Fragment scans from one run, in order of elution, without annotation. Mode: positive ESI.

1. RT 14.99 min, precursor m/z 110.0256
strong (>30%): 87.005 96.010
medium (5-30%): 99.949 98.008 90.948
weak (<5%): 99.013 95.012 77.997 105.015 100.945 89.004 81.912 82.997 86.007 94.013

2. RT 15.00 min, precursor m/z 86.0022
strong (>30%): 78.000 78.999 83.000 81.963
medium (5-30%): 76.998

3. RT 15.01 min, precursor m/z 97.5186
strong (>30%): 87.006 96.010
medium (5-30%): 83.000 94.953 79.000

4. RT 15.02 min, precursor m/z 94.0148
strong (>30%): 87.007
medium (5-30%): 88.007 78.006
weak (<5%): 90.948

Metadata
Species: Citrus sinensis
Instrument: maXis 4G
Run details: extract: ethanol (100%); material: leaf
Study: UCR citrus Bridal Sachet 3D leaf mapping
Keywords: citrus, orange, HLB, greening, leaf
